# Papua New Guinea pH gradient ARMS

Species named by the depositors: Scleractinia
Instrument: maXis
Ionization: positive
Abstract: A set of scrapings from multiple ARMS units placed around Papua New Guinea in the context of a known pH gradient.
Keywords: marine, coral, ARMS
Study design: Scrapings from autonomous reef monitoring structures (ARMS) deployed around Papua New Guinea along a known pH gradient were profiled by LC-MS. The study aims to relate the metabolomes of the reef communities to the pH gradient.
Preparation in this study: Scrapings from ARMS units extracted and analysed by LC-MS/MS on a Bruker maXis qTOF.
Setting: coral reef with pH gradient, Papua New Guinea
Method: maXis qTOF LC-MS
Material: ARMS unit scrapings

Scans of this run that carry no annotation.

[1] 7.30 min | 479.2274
163.0145 (0.10), 254.2139 (0.10), 297.1849 (0.15)
298.1817 (0.11), 315.1810 (0.12), 338.2539 (0.11)
374.2162 (0.12), 438.2993 (0.13), 477.2959 (0.11)
479.2289 (1.00)

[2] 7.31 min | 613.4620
157.1004 (0.18), 161.1346 (0.11), 187.1068 (0.11)
298.1817 (0.17), 299.1791 (0.12), 400.1682 (0.12)
411.3648 (0.11), 553.3126 (0.12), 611.4120 (0.13)
613.4702 (1.00)

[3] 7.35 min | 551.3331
142.9366 (0.15), 184.0706 (0.23), 227.0006 (0.18)
298.1787 (0.20), 338.1692 (0.17), 339.1853 (0.17)
491.3137 (0.76), 493.3246 (0.16), 532.2872 (0.21)
551.3369 (1.00)

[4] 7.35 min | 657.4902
183.2157 (0.12), 210.1358 (0.14), 356.9085 (0.14)
435.2513 (0.13), 448.2261 (0.15), 493.2625 (0.12)
619.1291 (0.12), 655.0929 (0.18), 655.4072 (0.14)
657.4918 (1.00)

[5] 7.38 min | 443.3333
105.0326 (0.20), 133.0986 (0.26), 135.0874 (0.18)
160.9885 (0.18), 259.0574 (0.22), 297.1833 (0.19)
317.1990 (0.18), 341.2004 (0.19), 346.2145 (0.18)
443.3328 (1.00)

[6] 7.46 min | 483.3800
131.0902 (0.02), 145.1039 (0.02), 173.1326 (0.02)
345.2327 (0.02), 348.2240 (0.02), 465.3692 (0.03)
481.2520 (0.02), 481.2890 (0.03), 481.3520 (0.02)
483.3805 (1.00)

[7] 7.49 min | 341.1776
93.0710 (0.17), 98.9772 (0.16), 104.9994 (0.19)
110.9750 (0.23), 111.9833 (0.26), 131.0881 (0.17)
193.0512 (0.24), 203.0788 (0.18), 217.0491 (0.18)
341.1766 (1.00)

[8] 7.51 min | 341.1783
105.0005 (0.12), 105.0754 (0.15), 107.0855 (0.14)
119.0849 (0.19), 184.0377 (0.14), 193.0528 (0.19)
211.0612 (0.17), 241.0762 (0.13), 267.0782 (0.13)
341.1797 (1.00)

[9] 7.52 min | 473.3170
161.1313 (0.12), 173.1308 (0.08), 175.1498 (0.07)
303.2336 (0.10), 341.1785 (1.00), 342.1816 (0.26)
345.1683 (0.06), 359.1891 (0.08), 403.2785 (0.07)
435.3027 (0.06)

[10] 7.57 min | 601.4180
273.1801 (0.11), 317.1775 (0.09), 321.1901 (0.07)
323.1953 (1.00), 324.1972 (0.20), 325.2067 (0.09)
501.3309 (0.08), 520.3026 (0.10), 524.2823 (0.09)
532.1954 (0.07)

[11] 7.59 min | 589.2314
273.1810 (0.05), 317.1801 (0.07), 335.1895 (0.06)
439.2445 (0.13), 440.2542 (0.05), 505.3034 (0.05)
507.3079 (1.00), 508.3116 (0.40), 509.3170 (0.12)
510.3149 (0.10)

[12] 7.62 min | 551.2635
145.0967 (0.03), 323.1958 (0.04), 339.0970 (0.03)
419.2460 (0.03), 460.2467 (0.04), 483.3766 (0.03)
523.2689 (0.04), 533.2557 (0.13), 534.2590 (0.07)
551.2651 (1.00)

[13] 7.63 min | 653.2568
377.2012 (0.44), 538.2712 (0.33), 566.2529 (1.00)
567.2562 (0.26), 593.2548 (0.65), 621.2381 (0.42)
625.2698 (0.33), 635.2470 (0.26), 651.3647 (0.44)
653.2568 (0.51)

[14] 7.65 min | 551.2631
115.9725 (0.06), 181.1339 (0.06), 265.1077 (0.07)
324.2448 (0.07), 347.2111 (0.06), 423.2353 (0.09)
475.2548 (0.06), 533.2523 (0.13), 549.2411 (0.16)
551.2686 (1.00)

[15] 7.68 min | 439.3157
107.0841 (0.11), 121.1029 (0.08), 146.0716 (0.08)
188.1638 (0.08), 191.1781 (0.10), 203.1386 (0.07)
237.0924 (0.08), 243.2173 (0.09), 437.3091 (0.08)
439.3176 (1.00)

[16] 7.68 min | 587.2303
194.1124 (0.16), 339.2143 (0.11), 439.2418 (0.22)
440.2625 (0.15), 452.2887 (0.11), 506.3611 (0.13)
507.3119 (1.00), 508.3070 (0.64), 509.3075 (0.14)
539.3033 (0.12)

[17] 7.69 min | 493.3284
108.0561 (0.02), 161.0920 (0.01), 176.1164 (0.14)
187.0746 (0.07), 246.1168 (0.01), 340.2025 (0.04)
341.2026 (0.02), 449.3412 (0.02), 475.3174 (0.02)
493.3304 (1.00)

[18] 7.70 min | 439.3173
119.0825 (0.05), 135.1180 (0.06), 151.1064 (0.04)
177.1254 (0.07), 188.1486 (0.05), 191.1400 (0.04)
267.2151 (0.05), 337.2453 (0.04), 419.3318 (0.07)
439.3180 (1.00)

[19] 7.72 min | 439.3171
103.0111 (0.09), 109.0994 (0.16), 123.1143 (0.12)
147.1223 (0.11), 173.1348 (0.14), 176.0809 (0.10)
187.1455 (0.14), 201.0819 (0.10), 365.4225 (0.10)
439.3165 (1.00)

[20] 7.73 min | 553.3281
221.1146 (0.06), 299.1962 (1.00), 300.1973 (0.28)
301.2214 (0.05), 439.3199 (0.10), 443.1388 (0.05)
445.2822 (0.05), 509.3037 (0.05), 551.4994 (0.05)
553.3276 (0.15)

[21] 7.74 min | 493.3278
176.1160 (0.17), 187.0724 (0.09), 217.1047 (0.07)
340.2010 (0.14), 365.2072 (0.06), 369.2338 (0.07)
385.2302 (0.05), 475.3225 (0.08), 491.2720 (0.07)
493.3283 (1.00)

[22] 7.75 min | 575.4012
237.2240 (0.04), 299.1946 (1.00), 300.1976 (0.14)
319.2043 (0.04), 323.1931 (0.16), 324.1986 (0.07)
493.3313 (0.05), 495.3429 (0.03), 533.2938 (0.07)
575.4089 (0.06)

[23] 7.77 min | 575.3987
111.0787 (0.16), 121.1079 (0.15), 207.0517 (0.17)
299.1957 (1.00), 314.2247 (0.14), 323.1935 (0.17)
341.1964 (0.19), 493.3365 (0.17), 495.3470 (0.18)
553.4071 (0.15)

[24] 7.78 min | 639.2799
299.1911 (0.21), 367.1912 (0.25), 400.6547 (0.14)
562.2421 (0.18), 577.2498 (0.17), 593.2675 (0.16)
621.2682 (0.43), 622.2740 (0.42), 636.2555 (0.19)
639.2864 (1.00)

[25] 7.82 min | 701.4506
373.2123 (1.00), 373.2828 (0.08), 374.2177 (0.25)
404.4395 (0.08), 478.3089 (0.08), 593.2089 (0.10)
595.2485 (0.08), 635.2651 (0.09), 653.2286 (0.10)
699.4596 (0.10)

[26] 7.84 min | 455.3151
95.0852 (0.27), 135.1153 (0.26), 137.0579 (1.00)
137.1304 (0.28), 161.1348 (0.27), 177.0878 (0.53)
179.0727 (0.30), 187.1098 (0.24), 193.0887 (0.27)
219.0991 (0.54)

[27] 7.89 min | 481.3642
184.0772 (0.03), 219.1771 (0.03), 259.1626 (0.03)
266.1194 (0.03), 349.2201 (0.04), 439.2334 (0.03)
463.3541 (0.04), 479.2555 (0.03), 479.3356 (0.03)
481.3664 (1.00)

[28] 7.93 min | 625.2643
325.2147 (0.24), 343.1935 (0.73), 349.2108 (0.42)
538.2534 (0.19), 564.3496 (0.22), 565.2473 (0.22)
566.2513 (0.22), 607.2609 (0.34), 622.3978 (0.20)
625.2634 (1.00)

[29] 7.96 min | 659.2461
109.1003 (0.24), 199.1472 (0.18), 275.1671 (0.14)
325.2118 (0.17), 349.2112 (0.22), 429.2881 (0.20)
599.2272 (0.12), 639.8985 (0.11), 656.4954 (0.13)
659.2465 (1.00)

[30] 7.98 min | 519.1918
137.0586 (0.15), 139.0385 (0.12), 181.0486 (1.00)
182.0528 (0.14), 195.0615 (0.17), 243.2134 (0.12)
247.0963 (0.12), 311.1210 (0.17), 381.2048 (0.13)
517.1924 (0.14)

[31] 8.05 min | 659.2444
255.2084 (0.20), 377.2256 (0.20), 454.3010 (0.20)
497.2661 (0.22), 527.3031 (0.21), 617.2443 (0.24)
624.4825 (0.21), 628.2430 (0.20), 657.5110 (0.25)
659.2490 (1.00)

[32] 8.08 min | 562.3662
159.1158 (0.20), 169.0641 (0.21), 220.9369 (0.18)
260.1314 (0.18), 288.9229 (0.45), 289.1347 (0.19)
307.2612 (0.21), 459.2439 (0.19), 560.3801 (0.23)
562.3719 (1.00)

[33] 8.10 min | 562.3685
188.1050 (0.17), 197.0694 (0.14), 201.1271 (0.15)
288.9210 (0.22), 289.1620 (0.16), 425.2863 (0.15)
536.2209 (0.14), 559.3508 (0.17), 559.3978 (0.17)
562.3686 (1.00)

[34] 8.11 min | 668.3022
265.9577 (0.04), 313.2128 (0.12), 339.2756 (0.04)
352.2845 (0.04), 353.2446 (0.14), 568.2513 (0.05)
605.1013 (0.04), 613.2816 (0.04), 616.2009 (0.05)
668.3068 (1.00)

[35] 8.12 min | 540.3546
125.0950 (0.09), 173.0780 (0.09), 177.1096 (0.09)
197.0778 (0.09), 200.9529 (0.21), 306.1601 (0.09)
488.2769 (0.09), 498.9994 (0.10), 538.3452 (0.09)
540.3558 (1.00)

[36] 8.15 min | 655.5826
226.9548 (0.05), 337.2414 (0.05), 337.2743 (0.05)
339.2884 (1.00), 340.2883 (0.24), 349.2141 (0.11)
351.2287 (0.07), 404.2610 (0.08), 653.4168 (0.07)
653.4517 (0.06)

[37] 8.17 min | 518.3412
226.9432 (0.14), 313.2018 (0.12), 353.1279 (0.12)
363.7150 (0.12), 382.2245 (0.12), 429.3745 (0.13)
515.3815 (0.13), 515.6678 (0.14), 516.3912 (0.14)
518.3425 (1.00)

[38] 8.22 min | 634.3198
226.9490 (0.36), 337.0180 (0.16), 363.2325 (0.18)
364.2229 (0.13), 393.0833 (0.15), 525.1754 (0.40)
581.2451 (0.84), 582.2656 (0.13), 591.2562 (0.34)
634.3218 (1.00)

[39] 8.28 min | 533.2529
200.9545 (0.04), 260.2080 (0.05), 349.2793 (0.04)
505.2542 (0.09), 515.2438 (0.81), 516.2441 (0.33)
517.2490 (0.11), 531.2350 (0.07), 531.3824 (0.05)
533.2558 (1.00)

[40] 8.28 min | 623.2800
164.9198 (0.20), 503.3121 (0.21), 531.2409 (0.26)
532.2643 (0.13), 550.2533 (0.17), 559.2234 (0.18)
591.2565 (0.60), 592.2670 (0.17), 621.3871 (0.20)
623.2794 (1.00)

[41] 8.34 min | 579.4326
131.0654 (0.10), 204.0361 (0.10), 265.1631 (0.09)
297.1250 (0.10), 301.2115 (1.00), 302.2127 (0.28)
342.2343 (0.13), 353.2611 (0.10), 469.3344 (0.10)
577.3797 (0.10)

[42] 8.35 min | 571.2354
421.2706 (0.09), 423.2495 (0.21), 424.2520 (0.10)
447.3170 (0.10), 491.3154 (1.00), 492.3159 (0.44)
493.3201 (0.07), 553.2346 (0.08), 569.4060 (0.06)
571.2341 (0.26)

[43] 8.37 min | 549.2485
121.1028 (0.10), 376.3908 (0.09), 473.2955 (0.09)
476.2239 (0.24), 489.2112 (0.09), 503.2377 (0.30)
504.2490 (0.12), 505.2423 (0.13), 521.2521 (0.40)
549.2512 (1.00)

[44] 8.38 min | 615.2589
322.2123 (0.16), 334.2327 (0.17), 453.1733 (0.16)
465.2551 (0.17), 535.3409 (0.24), 539.1041 (0.17)
539.2418 (1.00), 540.2398 (0.32), 549.1843 (0.22)
612.2885 (0.17)

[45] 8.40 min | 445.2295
123.1191 (0.13), 171.0593 (0.13), 255.0933 (0.16)
288.2005 (0.14), 290.2143 (0.14), 377.2426 (1.00)
378.2447 (0.32), 427.3148 (0.14), 434.2459 (0.16)
442.2241 (0.12)

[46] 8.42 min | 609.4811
327.2258 (1.00), 328.2281 (0.15), 328.2769 (0.01)
329.2361 (0.03), 343.2223 (0.01), 450.2451 (0.01)
521.2582 (0.01), 536.2654 (0.01), 550.2550 (0.07)
551.2682 (0.02)

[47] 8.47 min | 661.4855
107.0879 (0.05), 119.0874 (0.12), 279.1839 (0.06)
307.2114 (0.05), 349.1896 (0.06), 353.3024 (0.05)
362.9221 (0.06), 377.2354 (0.12), 582.2079 (0.06)
661.4849 (1.00)

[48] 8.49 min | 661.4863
209.1270 (0.16), 251.1768 (0.15), 273.1615 (0.16)
302.2230 (0.24), 422.2986 (0.15), 457.2150 (0.15)
503.2256 (0.16), 525.1704 (0.18), 659.4262 (0.16)
661.4821 (1.00)

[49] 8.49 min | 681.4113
157.1030 (0.26), 161.0916 (0.24), 207.1373 (0.23)
244.1488 (0.19), 364.2772 (0.23), 377.2097 (0.26)
377.2392 (0.23), 529.3334 (0.25), 606.2798 (0.21)
681.4035 (1.00)

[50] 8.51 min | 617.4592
159.1208 (0.08), 169.1001 (0.07), 259.1691 (0.07)
315.2103 (0.10), 347.1960 (0.08), 359.1828 (0.06)
423.2484 (0.08), 535.3390 (0.15), 596.4611 (0.06)
617.4621 (1.00)

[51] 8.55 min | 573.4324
158.9619 (0.10), 191.0668 (0.06), 258.1703 (0.06)
279.1577 (0.05), 398.3234 (0.05), 481.3521 (0.06)
491.3204 (0.06), 492.3166 (0.06), 570.3602 (0.07)
573.4326 (1.00)

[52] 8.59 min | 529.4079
123.0377 (0.09), 128.9504 (0.09), 129.9874 (0.06)
161.0210 (0.08), 171.0648 (0.07), 171.1143 (0.08)
175.0336 (0.09), 304.1360 (0.08), 353.2449 (0.10)
529.4066 (1.00)

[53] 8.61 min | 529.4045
158.9620 (0.19), 178.9948 (0.17), 187.1207 (0.15)
226.9436 (0.19), 256.9664 (0.20), 257.1642 (0.16)
319.1937 (0.17), 352.9154 (0.16), 437.2048 (0.16)
529.4114 (1.00)

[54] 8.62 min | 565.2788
158.9661 (0.28), 177.0934 (0.17), 183.0648 (0.16)
226.9507 (0.79), 284.1746 (0.19), 457.2965 (0.20)
538.2728 (0.17), 544.2781 (0.18), 563.3248 (0.17)
565.2828 (1.00)

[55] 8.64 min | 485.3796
208.1383 (0.08), 278.9051 (0.08), 372.2479 (0.08)
449.2037 (0.11), 454.2711 (0.09), 467.3436 (0.09)
483.2732 (0.08), 483.4853 (0.07), 483.5903 (0.09)
485.3821 (1.00)

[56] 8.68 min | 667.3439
226.9489 (0.22), 345.1712 (0.73), 346.1693 (0.41)
463.2216 (0.27), 627.3141 (0.22), 635.2369 (0.24)
636.2681 (0.32), 664.9285 (0.33), 665.4274 (0.29)
667.3409 (1.00)

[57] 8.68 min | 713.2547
239.9655 (0.12), 288.9206 (0.13), 607.2291 (0.52)
608.2267 (0.15), 635.2325 (0.13), 637.2418 (0.14)
645.2675 (1.00), 646.2717 (0.33), 647.2668 (0.21)
667.2551 (0.16)

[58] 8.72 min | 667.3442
226.9516 (0.09), 279.0619 (0.05), 285.1757 (0.05)
345.0972 (0.05), 345.1680 (1.00), 346.1687 (0.28)
347.1753 (0.07), 362.9349 (0.09), 635.2320 (0.05)
667.3489 (0.53)

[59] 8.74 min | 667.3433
226.9540 (0.15), 230.9279 (0.13), 249.1600 (0.13)
281.1605 (0.14), 345.1696 (0.79), 346.1737 (0.16)
385.2389 (0.21), 607.3262 (0.17), 665.4304 (0.18)
667.3503 (1.00)

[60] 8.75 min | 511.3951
166.9568 (0.12), 210.1276 (0.11), 238.9534 (0.11)
242.9074 (0.11), 298.2687 (0.08), 322.1024 (0.08)
379.2585 (0.09), 389.2571 (0.11), 507.4193 (0.08)
511.3985 (1.00)

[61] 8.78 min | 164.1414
115.0549 (0.17), 120.0774 (0.36), 121.0801 (0.18)
134.0739 (0.18), 134.0978 (0.41), 135.1030 (1.00)
136.1070 (0.18), 147.0836 (0.17), 148.1146 (0.21)
149.1165 (0.21)

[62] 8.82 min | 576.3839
158.9645 (0.10), 166.0935 (0.09), 188.1539 (0.10)
213.1120 (0.10), 227.9551 (0.09), 280.2663 (0.09)
378.9167 (0.10), 573.4135 (0.10), 573.5357 (0.10)
576.3848 (1.00)

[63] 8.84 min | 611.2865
200.9507 (0.73), 226.9562 (0.15), 336.9252 (0.20)
341.2429 (0.18), 537.2390 (0.23), 538.2469 (0.21)
564.2375 (0.32), 576.3901 (0.21), 579.2520 (0.29)
611.2885 (1.00)

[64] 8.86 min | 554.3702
226.9459 (0.06), 254.1444 (0.09), 280.8896 (0.08)
362.9267 (0.05), 403.2841 (0.06), 434.8900 (0.05)
538.2866 (0.06), 538.5360 (0.05), 538.8917 (0.05)
554.3724 (1.00)

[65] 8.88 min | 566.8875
158.9628 (0.75), 226.9512 (1.00), 251.2339 (0.16)
259.1115 (0.16), 531.8739 (0.17), 532.2365 (0.18)
532.3633 (0.92), 532.8623 (0.27), 533.3610 (0.16)
533.8586 (0.18)

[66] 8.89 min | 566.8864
104.0620 (0.15), 158.9630 (0.38), 226.9512 (1.00)
228.9450 (0.12), 232.9099 (0.12), 433.2155 (0.13)
484.3356 (0.12), 532.3624 (0.66), 533.3729 (0.38)
533.8500 (0.14)

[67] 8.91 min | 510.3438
105.0714 (0.03), 175.1129 (0.03), 226.9529 (0.03)
255.1737 (0.02), 351.1310 (0.02), 383.1554 (0.03)
410.1518 (0.03), 449.8965 (0.03), 508.2934 (0.02)
510.3470 (1.00)

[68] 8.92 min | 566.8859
145.1015 (0.19), 158.9652 (0.45), 160.9708 (0.17)
176.9771 (0.19), 193.1027 (0.17), 226.9509 (1.00)
227.9613 (0.24), 327.1528 (0.16), 505.4079 (0.15)
533.2483 (0.15)

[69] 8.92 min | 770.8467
226.9518 (1.00), 227.9596 (0.19), 294.9318 (0.25)
334.2477 (0.17), 343.2621 (0.19), 362.9293 (0.98)
431.9188 (0.19), 637.2777 (0.26), 701.3950 (0.18)
767.4518 (0.18)

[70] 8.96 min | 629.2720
103.0574 (0.16), 158.9630 (0.16), 181.1044 (0.16)
207.1834 (0.14), 216.9171 (0.14), 465.2210 (0.15)
591.2769 (0.17), 627.2260 (0.41), 627.4653 (0.14)
629.2739 (1.00)

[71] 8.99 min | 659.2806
226.9493 (0.06), 268.9188 (0.05), 369.2447 (0.06)
388.8320 (0.05), 432.2417 (0.06), 521.3348 (0.07)
545.2346 (0.05), 585.2428 (0.06), 629.2883 (0.07)
659.2829 (1.00)

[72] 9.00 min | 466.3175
102.0678 (0.06), 106.9563 (0.05), 129.9897 (0.04)
241.0679 (0.05), 259.9129 (0.04), 271.2017 (0.05)
329.2444 (0.15), 385.1364 (0.04), 423.1707 (0.05)
466.3204 (1.00)

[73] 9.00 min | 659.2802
242.9192 (0.10), 347.2551 (0.13), 369.2402 (0.12)
377.1968 (0.11), 440.2288 (0.17), 521.3356 (0.10)
629.2645 (0.12), 656.5114 (0.11), 657.2493 (0.10)
659.2856 (1.00)

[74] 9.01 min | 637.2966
158.9630 (0.25), 226.9494 (0.90), 329.2462 (0.18)
517.3401 (0.16), 545.2477 (0.25), 573.2522 (0.27)
605.2792 (0.34), 607.2866 (0.18), 635.1716 (0.24)
637.2878 (1.00)

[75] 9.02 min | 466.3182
107.9630 (0.04), 181.0963 (0.04), 262.9150 (0.04)
329.2350 (0.04), 391.3280 (0.04), 393.2595 (0.04)
399.2773 (0.04), 427.2621 (0.06), 464.4869 (0.04)
466.3203 (1.00)

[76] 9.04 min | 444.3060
149.0959 (0.12), 149.1334 (0.12), 175.1126 (0.11)
226.9554 (0.11), 242.9181 (0.13), 243.9438 (0.20)
259.1370 (0.12), 274.2603 (0.14), 442.3201 (0.11)
444.3034 (1.00)

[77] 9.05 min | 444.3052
111.1189 (0.14), 133.9865 (0.15), 200.9044 (0.11)
226.9491 (0.12), 260.8900 (0.12), 311.1181 (0.12)
333.1140 (0.12), 356.2704 (0.17), 385.2625 (0.13)
444.3085 (1.00)

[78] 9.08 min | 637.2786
226.9510 (1.00), 294.9362 (0.10), 359.2165 (0.11)
362.9404 (0.11), 466.3128 (0.11), 516.3616 (0.13)
517.3432 (0.33), 576.8588 (0.11), 607.2917 (0.12)
637.2807 (0.39)

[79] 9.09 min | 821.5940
200.9585 (0.04), 226.9492 (0.07), 404.9282 (0.04)
458.3140 (0.04), 472.8915 (0.05), 548.3619 (0.05)
610.4133 (0.05), 720.8543 (0.04), 811.6230 (0.04)
821.5946 (1.00)

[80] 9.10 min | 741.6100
98.0587 (0.14), 158.9619 (0.22), 200.9528 (0.20)
226.9486 (0.29), 336.9270 (0.19), 380.3187 (0.15)
404.9185 (0.15), 467.1973 (0.14), 521.3737 (0.14)
741.6163 (1.00)

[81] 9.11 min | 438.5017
158.9845 (0.06), 187.1559 (0.06), 193.7999 (0.10)
207.0601 (0.05), 242.2868 (0.07), 271.3229 (0.06)
301.2138 (0.07), 302.2128 (0.05), 358.1764 (0.06)
438.5034 (1.00)

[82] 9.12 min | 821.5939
135.0018 (0.16), 265.9640 (0.18), 355.2534 (0.21)
405.9106 (0.15), 407.2509 (0.15), 424.2486 (0.15)
595.2766 (0.17), 687.5494 (0.15), 795.4731 (0.15)
821.6057 (1.00)

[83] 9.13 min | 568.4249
105.0679 (0.32), 157.1002 (0.48), 158.9660 (0.72)
171.1163 (0.65), 173.1338 (0.37), 187.1468 (0.33)
211.1477 (0.34), 223.1484 (0.53), 226.9513 (1.00)
338.2501 (0.37)

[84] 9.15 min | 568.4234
147.1147 (0.23), 158.9636 (0.44), 161.0918 (0.13)
169.1026 (0.14), 171.1163 (0.24), 187.1151 (0.13)
192.1488 (0.14), 209.1392 (0.17), 226.9496 (1.00)
253.1490 (0.13)

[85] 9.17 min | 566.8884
90.9805 (0.11), 158.9623 (0.50), 176.1462 (0.10)
179.0876 (0.14), 221.1286 (0.13), 226.9518 (1.00)
325.1729 (0.11), 362.9268 (0.11), 407.3863 (0.10)
431.3273 (0.11)

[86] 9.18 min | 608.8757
172.1099 (0.23), 179.0717 (0.17), 197.1190 (0.19)
200.9518 (1.00), 244.2140 (0.16), 336.9227 (0.48)
337.9390 (0.17), 360.3260 (0.17), 378.9047 (0.16)
607.2921 (0.31)

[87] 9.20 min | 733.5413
167.0822 (0.02), 213.1669 (0.02), 226.9517 (0.03)
349.1564 (0.02), 360.3227 (0.03), 393.2962 (1.00)
394.3010 (0.26), 395.3003 (0.07), 522.3193 (0.02)
733.5462 (0.13)

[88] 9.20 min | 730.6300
107.9712 (0.02), 226.9512 (0.03), 360.2997 (0.02)
360.3250 (0.03), 363.9085 (0.02), 393.2980 (1.00)
394.3012 (0.41), 395.3019 (0.03), 396.3079 (0.03)
692.8965 (0.02)

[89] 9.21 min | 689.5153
226.9506 (0.05), 298.1686 (0.04), 366.9037 (0.03)
393.3035 (0.05), 413.2651 (0.07), 469.9077 (0.04)
480.7287 (0.04), 619.5643 (0.05), 624.6473 (0.04)
689.5195 (1.00)

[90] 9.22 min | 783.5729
393.2979 (1.00), 394.3025 (0.24), 395.3080 (0.04)
413.2658 (0.59), 414.2706 (0.16), 414.8485 (0.02)
415.2697 (0.02), 431.2831 (0.02), 472.9151 (0.02)
514.8968 (0.02)

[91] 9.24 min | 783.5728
158.9594 (0.05), 226.9505 (0.05), 301.1355 (0.05)
378.9204 (0.09), 393.2968 (1.00), 394.3051 (0.14)
395.3034 (0.07), 413.2637 (0.40), 414.2684 (0.13)
635.3411 (0.04)

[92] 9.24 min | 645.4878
135.1172 (0.05), 179.1385 (0.04), 200.9475 (0.09)
226.9467 (0.05), 335.0664 (0.05), 336.9123 (0.05)
369.8980 (0.05), 404.9323 (0.05), 622.4698 (0.05)
645.4933 (1.00)

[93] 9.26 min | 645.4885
104.9914 (0.09), 200.9505 (0.11), 235.9102 (0.09)
263.2501 (0.08), 381.1852 (0.08), 447.9003 (0.08)
489.1985 (0.08), 518.4822 (0.08), 643.2924 (0.92)
645.4875 (1.00)

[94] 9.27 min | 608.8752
158.9615 (0.14), 200.9509 (1.00), 336.9271 (0.24)
357.2007 (0.12), 378.9117 (0.12), 379.9080 (0.12)
489.2953 (0.12), 547.2784 (0.14), 576.4020 (0.14)
607.2861 (0.17)

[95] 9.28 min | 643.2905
184.9785 (0.06), 226.9625 (0.06), 283.2589 (0.06)
303.1888 (0.06), 307.9794 (0.07), 339.1620 (0.05)
343.2205 (0.05), 369.2657 (0.06), 401.7222 (0.05)
643.2897 (1.00)

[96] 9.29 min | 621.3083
200.9486 (0.31), 223.0502 (0.32), 271.1992 (0.26)
279.1180 (0.22), 280.1225 (0.24), 339.1914 (0.19)
453.1255 (0.29), 509.1898 (1.00), 510.1813 (0.32)
565.2462 (0.27)

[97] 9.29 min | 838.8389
200.9542 (0.16), 226.9487 (0.49), 362.9279 (1.00)
364.9220 (0.20), 430.9113 (0.85), 431.9204 (0.17)
462.2628 (0.17), 498.9031 (0.29), 635.2999 (0.16)
835.5940 (0.14)

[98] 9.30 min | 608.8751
200.9495 (1.00), 226.9546 (0.22), 235.1346 (0.14)
302.2090 (0.15), 336.9325 (0.35), 383.7505 (0.15)
386.9227 (0.13), 415.2812 (0.13), 419.2733 (0.13)
607.3710 (0.18)

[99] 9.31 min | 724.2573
200.9552 (0.07), 226.9587 (0.06), 362.9300 (0.06)
468.8416 (0.05), 683.2337 (1.00), 684.0230 (0.05)
684.2386 (0.48), 685.2320 (0.45), 685.4390 (0.05)
686.2366 (0.26)

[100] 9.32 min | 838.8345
226.9521 (0.59), 294.9400 (0.34), 362.9257 (0.66)
430.9141 (1.00), 431.9161 (0.28), 498.8422 (0.21)
498.8943 (0.64), 566.8797 (0.52), 634.8890 (0.31)
637.2787 (0.41)
